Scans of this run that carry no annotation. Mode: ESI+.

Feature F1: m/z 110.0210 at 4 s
55.934 344,
57.934 77,
72.937 270,
77.998 67,
81.937 68,
84.002 45,
86.006 63,
87.004 1000,
88.005 47,
90.947 210,
95.012 48,
96.009 856,
97.008 86,
99.948 752,
100.946 42,
105.014 53,
106.014 100,
110.019 126

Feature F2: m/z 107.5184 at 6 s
53.939 58,
55.934 481,
56.964 65,
67.994 52,
68.993 80,
70.939 98,
71.930 180,
72.936 293,
79.941 83,
81.938 80,
86.006 244,
87.004 1000,
90.947 378,
95.011 186,
96.009 560,
99.010 54,
99.948 887,
100.943 113

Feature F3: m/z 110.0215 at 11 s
55.934 357,
57.935 55,
72.937 317,
77.999 73,
81.936 115,
84.003 52,
87.004 896,
88.952 61,
90.947 260,
95.011 73,
96.009 1000,
97.009 123,
97.953 111,
99.012 64,
99.948 656,
106.014 52,
106.963 58,
110.020 73

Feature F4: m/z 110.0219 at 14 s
53.939 58,
55.934 378,
57.935 74,
72.937 232,
77.998 82,
81.937 81,
86.006 94,
87.004 1000,
90.947 271,
95.013 83,
96.009 940,
97.009 151,
99.011 67,
99.948 614,
100.944 93,
105.013 120,
106.013 52,
110.021 164

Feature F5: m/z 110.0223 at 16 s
55.934 243,
57.935 79,
72.937 153,
77.998 112,
81.937 54,
86.006 102,
87.004 1000,
88.004 63,
88.953 53,
90.947 283,
96.009 779,
97.010 93,
97.953 52,
99.947 591,
100.942 53,
105.014 69,
106.016 47,
110.020 130

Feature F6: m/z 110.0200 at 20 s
55.934 245,
57.934 62,
72.937 127,
77.998 105,
81.937 39,
86.006 78,
87.003 1000,
88.004 72,
90.947 234,
95.013 39,
96.009 582,
97.009 85,
98.007 55,
99.014 45,
99.948 656,
105.015 69,
106.015 60,
110.019 99

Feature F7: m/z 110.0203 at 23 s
55.934 330,
57.935 81,
72.937 263,
77.999 208,
81.937 176,
86.007 185,
87.004 989,
88.005 43,
90.947 412,
96.009 1000,
97.010 142,
98.946 54,
99.014 96,
99.948 727,
100.945 77,
105.015 56,
106.015 99,
110.020 124

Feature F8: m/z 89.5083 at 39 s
55.934 1000,
57.935 140,
72.936 383,
78.007 117,
81.938 302,
81.984 72,
83.940 99,
87.004 496,
88.000 158

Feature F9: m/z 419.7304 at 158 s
70.065 278,
86.097 38,
114.092 48,
138.126 35,
154.073 35,
155.082 39,
183.149 79,
211.144 1000,
212.149 77,
213.087 36,
217.133 59,
230.113 267,
231.117 36,
245.129 35,
252.134 30,
337.222 98,
365.218 75

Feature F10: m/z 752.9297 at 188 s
70.066 111,
215.139 683,
216.143 108,
226.118 203,
229.158 62,
308.199 57,
316.186 69,
340.162 184,
391.237 56,
409.245 69,
453.247 120,
545.290 114,
635.351 120,
636.342 67,
653.361 1000,
654.364 339,
655.362 94,
752.923 162

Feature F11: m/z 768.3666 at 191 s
70.065 187,
167.081 86,
184.107 62,
185.090 69,
212.103 293,
229.155 1000,
230.158 123,
440.250 730,
441.252 120,
516.206 51,
534.221 123,
741.340 50,
750.838 81,
759.355 312,
759.851 268,
760.357 135,
760.859 85,
768.361 614

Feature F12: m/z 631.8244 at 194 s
70.065 135,
116.070 47,
120.080 35,
155.081 116,
180.101 54,
183.149 67,
213.087 42,
216.123 56,
217.133 49,
230.114 1000,
231.116 82,
313.154 58,
337.222 37,
341.149 43,
343.167 66,
365.216 52,
371.159 54,
609.343 40

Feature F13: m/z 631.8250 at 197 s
70.065 196,
155.082 59,
180.102 42,
183.149 47,
213.087 73,
216.124 49,
217.134 55,
230.114 1000,
231.116 127,
245.130 32,
313.155 56,
337.222 35,
341.151 35,
343.166 76,
365.216 49,
371.160 39,
609.337 48,
631.818 32

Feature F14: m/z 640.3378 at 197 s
70.065 174,
155.082 45,
183.149 41,
213.086 66,
216.122 44,
217.133 61,
230.114 1000,
231.116 105,
245.126 42,
313.156 49,
337.224 47,
343.166 75,
371.159 44,
600.794 57,
615.791 44,
622.814 65,
631.819 139,
632.320 120

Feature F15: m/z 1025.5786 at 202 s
245.117 40,
355.160 36,
373.167 33,
455.262 61,
567.311 34,
583.326 153,
584.326 60,
653.396 41,
680.398 33,
682.391 34,
779.467 38,
781.460 252,
782.463 118,
827.429 646,
828.433 322,
829.435 87,
1023.575 111,
1025.566 1000

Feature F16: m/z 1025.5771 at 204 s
199.140 17,
245.114 29,
342.180 27,
373.170 31,
455.266 34,
472.289 25,
583.323 141,
584.329 45,
653.400 26,
682.395 17,
781.459 207,
782.465 116,
783.464 35,
827.429 506,
828.433 237,
829.439 65,
1023.581 24,
1025.566 1000

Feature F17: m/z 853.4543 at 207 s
70.065 51,
155.083 45,
183.148 130,
211.143 48,
215.138 85,
217.131 96,
244.133 48,
245.116 232,
252.137 143,
337.223 274,
338.227 102,
365.218 359,
366.225 102,
609.336 159,
610.324 84,
842.460 59,
851.452 66,
853.442 1000

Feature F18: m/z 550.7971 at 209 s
70.065 451,
72.080 49,
120.082 56,
127.087 53,
133.061 70,
136.075 235,
155.081 233,
183.149 117,
213.087 76,
217.134 110,
230.114 1000,
231.116 126,
235.144 124,
245.130 71,
263.140 87,
337.225 69,
365.219 112,
419.725 68

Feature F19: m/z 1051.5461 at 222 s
229.155 119,
341.149 76,
353.148 51,
371.159 130,
383.228 662,
384.231 162,
585.270 98,
586.275 51,
615.279 144,
616.281 61,
627.350 339,
628.351 131,
967.494 81,
997.503 122,
998.507 69,
1033.519 199,
1034.525 124,
1051.535 1000

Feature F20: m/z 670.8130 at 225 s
84.045 211,
86.096 320,
116.071 198,
120.081 204,
150.092 269,
169.133 238,
183.149 224,
198.111 267,
229.152 256,
244.126 518,
279.172 240,
643.787 342,
644.789 389,
652.792 311,
653.298 460,
653.800 338,
661.803 511,
670.807 1000

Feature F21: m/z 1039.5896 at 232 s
244.130 113,
263.144 86,
342.179 135,
359.209 96,
455.267 101,
501.285 86,
583.327 228,
781.466 288,
782.455 148,
796.460 218,
797.450 98,
824.433 88,
841.444 544,
842.440 474,
843.431 236,
844.456 106,
1037.020 120,
1039.583 1000

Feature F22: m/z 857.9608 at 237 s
70.065 167,
116.072 88,
244.127 134,
245.113 1000,
583.320 255,
584.327 108,
635.303 93,
734.371 76,
735.404 112,
827.427 302,
828.431 234,
829.438 137,
833.441 109,
848.454 105,
848.949 82,
849.449 114,
856.458 83,
857.951 457

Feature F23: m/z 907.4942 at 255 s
227.103 200,
233.132 112,
342.182 192,
344.183 933,
345.187 152,
409.178 135,
472.238 110,
583.324 402,
584.324 176,
869.459 275,
887.480 405,
888.480 265,
889.489 114,
897.974 253,
898.480 128,
904.500 187,
905.505 119,
907.485 1000

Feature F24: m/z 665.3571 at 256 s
70.063 347,
116.070 200,
120.079 259,
183.148 136,
212.102 200,
229.152 834,
280.176 134,
326.173 142,
343.198 151,
392.186 192,
440.252 1000,
441.246 271,
567.807 153,
620.820 356,
648.361 129,
650.348 134,
663.846 149,
665.355 429

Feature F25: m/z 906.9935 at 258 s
199.108 195,
227.102 406,
229.123 125,
342.184 146,
344.181 759,
345.183 208,
395.263 108,
472.290 127,
583.323 327,
584.327 118,
585.322 111,
635.312 133,
869.453 111,
887.476 356,
888.474 267,
897.972 141,
898.485 242,
906.986 1000

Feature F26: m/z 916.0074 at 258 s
227.101 249,
230.115 170,
326.170 172,
342.176 170,
344.183 514,
345.186 360,
455.258 181,
583.324 384,
734.371 172,
869.458 192,
888.486 227,
897.980 203,
906.990 1000,
907.485 923,
907.983 417,
908.484 649,
909.462 174,
914.470 225

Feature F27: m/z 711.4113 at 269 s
86.095 201,
120.080 211,
126.056 196,
183.147 217,
212.105 222,
217.137 170,
227.099 443,
228.109 173,
229.156 157,
230.113 309,
242.150 157,
244.130 178,
245.111 258,
298.178 217,
342.183 173,
344.181 1000,
345.183 474,
496.314 294

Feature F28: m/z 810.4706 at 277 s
70.066 155,
98.059 57,
120.082 64,
183.150 75,
200.140 84,
245.113 79,
263.138 329,
264.139 67,
308.200 55,
360.191 1000,
361.197 305,
362.197 75,
459.264 114,
620.326 70,
638.352 75,
679.898 57,
800.434 57,
810.462 108

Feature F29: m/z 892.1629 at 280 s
86.095 132,
245.115 1000,
340.162 129,
360.190 278,
392.187 125,
455.263 266,
583.324 391,
611.349 174,
620.338 117,
726.888 140,
727.380 156,
797.401 186,
828.421 120,
874.472 135,
882.502 152,
886.164 195,
890.478 152,
892.151 653

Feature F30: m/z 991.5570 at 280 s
136.079 42,
198.124 47,
278.115 46,
339.206 58,
383.237 61,
468.248 69,
469.247 54,
581.329 122,
680.401 154,
682.387 55,
779.393 46,
812.275 42,
878.461 54,
892.478 159,
963.545 43,
980.936 41,
988.500 58,
991.545 1000

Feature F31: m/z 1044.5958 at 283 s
148.062 68,
209.093 122,
245.113 1000,
247.115 104,
455.266 90,
583.320 326,
584.324 174,
636.367 77,
638.357 129,
810.400 129,
827.430 676,
828.440 212,
926.511 72,
1032.606 139,
1034.566 95,
1041.544 68,
1042.996 98,
1044.590 416

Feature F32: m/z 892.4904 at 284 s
229.156 171,
245.113 1000,
246.118 201,
251.135 212,
360.193 552,
454.252 158,
455.271 188,
583.327 467,
611.340 166,
638.348 174,
797.398 247,
827.425 408,
854.438 158,
886.820 321,
889.474 171,
889.959 190,
890.427 236,
892.484 617

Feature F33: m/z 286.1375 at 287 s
107.086 98,
115.053 218,
116.050 132,
117.057 135,
127.076 108,
130.064 147,
143.069 152,
144.080 123,
153.891 105,
158.055 98,
165.074 100,
167.073 127,
169.076 179,
182.096 294,
210.090 123,
224.110 110,
256.096 172,
286.136 1000

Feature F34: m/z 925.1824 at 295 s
199.110 222,
227.105 363,
296.199 206,
340.162 320,
344.180 1000,
345.189 252,
391.229 206,
453.242 246,
583.327 569,
620.350 215,
638.348 320,
731.377 258,
907.157 228,
918.841 363,
919.176 332,
919.497 360,
919.847 277,
923.455 228

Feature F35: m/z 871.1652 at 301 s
120.079 155,
199.106 187,
227.101 218,
247.129 212,
344.181 1000,
345.183 155,
425.251 191,
455.268 176,
583.322 162,
584.327 171,
638.351 271,
645.849 180,
653.358 507,
654.365 388,
793.945 195,
842.984 204,
843.489 183,
871.159 844

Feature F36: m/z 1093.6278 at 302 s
86.098 74,
227.104 197,
342.184 100,
344.181 967,
345.183 210,
454.231 80,
455.271 83,
583.318 217,
584.322 122,
638.352 113,
865.469 97,
866.480 80,
926.495 686,
927.501 402,
928.510 101,
1025.569 74,
1032.609 133,
1093.615 1000

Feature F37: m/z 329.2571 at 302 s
70.064 73,
72.080 84,
100.024 58,
102.055 68,
105.071 93,
116.074 88,
119.962 58,
130.097 136,
158.091 144,
175.119 155,
195.093 71,
216.892 60,
270.205 137,
271.214 60,
293.215 104,
301.141 77,
312.237 158,
329.255 1000

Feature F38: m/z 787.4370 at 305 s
101.072 266,
199.109 396,
227.102 279,
230.117 276,
342.188 269,
344.182 1000,
345.184 399,
583.322 430,
584.325 533,
638.350 316,
660.887 266,
668.867 266,
708.392 356,
769.420 269,
781.429 758,
781.770 325,
782.095 353,
787.443 285

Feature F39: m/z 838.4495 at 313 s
155.082 47,
183.151 35,
185.091 35,
211.145 37,
229.154 57,
327.164 44,
337.225 71,
365.216 39,
429.215 71,
457.206 78,
577.298 55,
793.425 181,
794.429 81,
821.420 1000,
822.421 574,
823.422 105,
824.428 30,
838.446 73

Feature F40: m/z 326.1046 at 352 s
81.070 32,
91.055 51,
119.085 49,
121.103 31,
129.057 1000,
130.057 38,
133.053 166,
141.053 63,
156.046 37,
157.052 139,
161.047 116,
162.052 31,
169.049 37,
278.187 32,
285.279 37,
326.103 344

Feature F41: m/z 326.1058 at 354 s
102.047 40,
128.048 69,
129.057 1000,
130.061 104,
133.053 148,
141.053 44,
156.044 83,
157.052 175,
161.047 129,
326.103 351

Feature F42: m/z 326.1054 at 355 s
95.086 34,
102.046 30,
117.072 35,
128.049 64,
129.057 1000,
130.060 168,
133.052 156,
156.044 104,
157.051 179,
161.047 91,
171.119 37,
326.102 334

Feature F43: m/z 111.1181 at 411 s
55.934 381,
57.936 83,
71.927 65,
72.938 167,
77.999 51,
81.938 66,
82.997 48,
86.006 44,
87.004 1000,
90.947 286,
94.010 45,
96.009 725,
97.009 76,
99.015 64,
99.948 683,
100.942 74,
105.013 99,
108.959 248

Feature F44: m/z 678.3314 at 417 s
70.064 153,
116.072 150,
183.149 504,
211.143 261,
212.144 76,
257.064 112,
258.053 211,
259.053 115,
325.130 897,
326.129 245,
326.208 1000,
327.206 118,
353.123 167,
450.174 187,
563.267 391,
564.263 226,
565.266 70,
678.328 248

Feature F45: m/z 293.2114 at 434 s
91.058 125,
93.069 122,
97.068 183,
99.080 203,
105.068 193,
143.072 163,
145.100 214,
150.021 129,
156.089 136,
167.974 136,
219.050 142,
221.117 132,
222.946 125,
229.936 129,
233.053 163,
233.150 129,
285.851 136,
293.209 1000

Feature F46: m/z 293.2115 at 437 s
79.052 176,
109.062 82,
115.979 82,
127.113 89,
139.111 129,
143.070 129,
149.023 124,
149.986 82,
153.071 94,
167.058 82,
185.135 134,
188.080 101,
214.124 85,
221.119 139,
267.153 117,
273.089 85,
274.213 110,
293.208 1000

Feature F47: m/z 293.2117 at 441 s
56.049 122,
57.071 98,
68.996 117,
83.012 90,
91.056 132,
95.051 154,
96.081 100,
97.066 122,
121.027 95,
125.060 95,
133.101 90,
149.024 185,
193.125 93,
218.160 98,
222.969 107,
238.875 100,
276.147 124,
293.208 1000

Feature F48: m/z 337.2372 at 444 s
73.064 51,
110.101 65,
127.041 78,
129.049 86,
129.094 51,
137.043 49,
142.942 52,
144.090 55,
145.051 58,
177.981 71,
185.070 49,
201.033 51,
225.858 55,
237.054 67,
279.913 51,
306.099 57,
335.222 81,
337.235 1000

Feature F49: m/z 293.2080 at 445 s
93.068 122,
107.051 147,
107.084 90,
109.052 86,
126.092 86,
133.968 154,
135.869 95,
149.095 115,
185.132 88,
188.924 88,
203.048 95,
216.075 90,
233.963 100,
244.072 93,
250.178 156,
285.878 95,
289.006 88,
293.207 1000

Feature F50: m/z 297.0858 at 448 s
91.058 497,
98.972 249,
109.102 352,
133.998 218,
147.118 534,
178.963 254,
191.000 259,
196.052 301,
201.178 264,
225.047 316,
227.020 368,
239.168 259,
248.988 244,
266.996 285,
268.991 295,
281.049 1000,
282.056 425,
283.031 845

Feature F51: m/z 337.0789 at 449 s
119.084 194,
142.118 206,
143.088 206,
145.099 231,
159.969 387,
201.087 212,
204.159 250,
228.041 219,
230.022 206,
235.037 262,
251.080 237,
253.971 200,
257.257 200,
281.138 219,
324.136 206,
327.798 212,
335.217 731,
337.077 1000

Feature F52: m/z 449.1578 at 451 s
179.985 180,
185.008 121,
194.023 144,
201.033 140,
202.016 116,
202.979 118,
217.034 140,
303.160 182,
379.060 118,
408.123 336,
421.139 173,
426.137 1000,
427.146 116,
444.150 868,
445.148 265,
446.154 196,
447.170 132,
447.283 116

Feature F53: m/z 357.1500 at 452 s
77.004 391,
85.102 327,
145.017 336,
177.024 373,
179.060 327,
195.086 327,
218.051 382,
231.856 355,
249.190 346,
261.185 373,
267.004 437,
282.103 591,
310.097 473,
313.195 327,
332.198 355,
341.861 346,
355.147 1000,
355.182 582

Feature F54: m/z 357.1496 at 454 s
91.055 76,
92.059 75,
101.040 78,
132.972 76,
185.068 82,
255.092 237,
256.093 91,
281.092 97,
282.100 166,
310.098 312,
311.072 115,
311.102 106,
314.187 273,
328.104 215,
331.872 86,
332.199 95,
338.102 73,
357.145 1000

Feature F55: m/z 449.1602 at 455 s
91.056 238,
136.074 352,
180.994 205,
187.020 212,
225.173 187,
376.170 190,
393.100 231,
408.124 300,
409.134 319,
421.144 190,
424.145 275,
426.139 1000,
427.138 447,
428.137 242,
444.149 908,
445.153 234,
446.157 304,
449.155 322

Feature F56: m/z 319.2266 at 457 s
81.035 57,
90.945 54,
91.054 135,
120.082 68,
159.115 95,
166.086 60,
171.015 65,
185.186 56,
210.013 79,
217.078 94,
218.027 57,
224.993 56,
234.144 62,
247.209 57,
261.100 56,
270.151 70,
274.986 60,
319.224 1000

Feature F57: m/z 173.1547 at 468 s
57.070 110,
90.903 1000,
92.900 236,
102.948 248,
105.071 114,
108.914 433,
118.911 114,
118.943 221,
121.019 110,
126.924 107,
131.930 359,
132.960 101,
133.926 110,
149.940 255,
151.937 110,
155.972 184,
158.070 98,
167.952 98

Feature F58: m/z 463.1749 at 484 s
174.986 122,
187.019 249,
203.051 241,
225.035 156,
295.114 129,
364.311 115,
371.157 163,
385.291 888,
417.139 168,
435.146 295,
438.147 117,
440.153 1000,
441.159 222,
458.164 932,
459.169 458,
460.182 173,
461.183 127,
463.169 439

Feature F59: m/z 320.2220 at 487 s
91.055 37,
103.053 102,
107.049 43,
120.080 1000,
121.084 96,
131.050 41,
137.094 38,
155.140 56,
166.086 348,
167.092 47

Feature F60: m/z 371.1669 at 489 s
91.053 291,
122.085 46,
124.111 52,
140.068 47,
148.124 47,
151.017 47,
179.031 83,
203.052 50,
205.072 58,
268.267 74,
276.833 59,
279.233 72,
314.129 48,
337.245 58,
346.213 83,
349.381 62,
369.314 99,
371.162 1000

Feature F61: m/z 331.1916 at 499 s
93.068 623,
99.117 590,
107.966 820,
116.946 590,
143.060 574,
149.974 590,
164.875 672,
188.069 574,
200.946 574,
208.986 557,
219.078 754,
271.203 639,
273.138 869,
277.014 606,
290.013 606,
290.121 639,
299.061 606,
329.173 1000

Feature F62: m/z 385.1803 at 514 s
71.082 53,
82.944 89,
91.054 75,
97.063 56,
113.073 53,
179.054 103,
185.024 55,
208.986 59,
324.330 69,
325.177 73,
325.325 73,
341.974 68,
343.214 65,
348.875 70,
360.231 120,
383.182 101,
383.247 59,
385.178 1000

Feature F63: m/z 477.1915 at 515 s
132.957 131,
180.992 111,
399.304 118,
413.141 135,
430.175 101,
431.157 167,
436.158 203,
449.164 356,
452.178 114,
453.164 150,
454.170 1000,
455.170 256,
456.178 150,
472.181 676,
473.186 225,
474.179 165,
475.187 104,
477.185 307

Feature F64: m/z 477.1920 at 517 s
162.983 94,
189.001 86,
192.992 86,
203.053 140,
365.080 96,
411.147 87,
431.157 208,
436.159 221,
439.728 83,
449.166 183,
450.171 104,
454.168 1000,
455.175 437,
456.169 97,
472.184 875,
473.186 140,
474.184 180,
477.189 124

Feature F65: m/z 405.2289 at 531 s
113.040 77,
119.084 70,
128.961 81,
131.084 75,
141.089 70,
208.849 70,
264.800 81,
273.149 75,
276.048 70,
280.988 73,
312.025 79,
325.272 1000,
343.155 119,
344.859 75,
359.184 85,
363.192 207,
366.063 75,
403.250 117

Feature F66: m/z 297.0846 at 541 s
57.070 45,
73.047 36,
91.056 97,
121.027 173,
121.102 51,
149.023 1000,
150.028 81,
221.011 39,
223.031 65,
225.043 76,
227.019 64,
228.999 42,
266.999 64,
269.107 84,
281.054 101,
282.051 55,
283.022 38,
283.045 101

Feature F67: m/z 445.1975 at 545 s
57.070 1000,
105.032 958,
149.024 737,
179.000 270,
184.987 247,
203.001 341,
212.985 756,
214.978 279,
222.022 331,
232.028 344,
237.007 270,
250.054 675,
259.060 295,
278.087 279,
301.139 529,
351.092 669,
407.147 396,
443.044 308

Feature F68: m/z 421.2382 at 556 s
97.970 298,
107.965 290,
116.962 305,
130.982 267,
149.024 1000,
164.941 267,
192.993 359,
226.101 275,
229.041 267,
251.073 305,
266.959 451,
300.147 298,
312.912 267,
320.086 267,
321.143 687,
387.049 313,
405.216 351,
419.248 290

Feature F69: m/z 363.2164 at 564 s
85.103 126,
176.975 146,
177.057 142,
177.099 138,
191.080 146,
203.086 130,
232.070 123,
238.951 215,
249.880 138,
271.994 126,
289.913 130,
300.864 126,
302.148 192,
309.908 134,
316.800 138,
332.224 184,
361.235 283,
363.214 1000

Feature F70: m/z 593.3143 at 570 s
149.024 43,
177.110 31,
245.077 54,
301.141 672,
302.147 160,
315.156 1000,
316.158 199,
356.185 54

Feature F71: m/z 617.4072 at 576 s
315.157 1000,
316.160 231,
325.235 359,
326.237 51,
356.182 57

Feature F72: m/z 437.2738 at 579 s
107.967 196,
108.089 104,
117.070 106,
125.096 177,
159.114 106,
162.061 165,
177.094 182,
178.092 123,
205.087 1000,
206.089 171,
233.189 639,
253.989 104,
263.241 118,
293.806 104,
337.288 109,
394.242 104,
395.148 165,
410.171 106

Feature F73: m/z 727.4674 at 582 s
365.194 108,
425.214 1000,
426.218 276,
427.217 40

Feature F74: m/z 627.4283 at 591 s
71.085 66,
149.023 248,
219.100 107,
307.190 192,
321.240 1000,
322.243 192,
329.172 613,
330.176 111,
370.199 50

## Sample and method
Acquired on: Xevo G2 Q-Tof
Run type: medium control
Project: Stachybotrys at
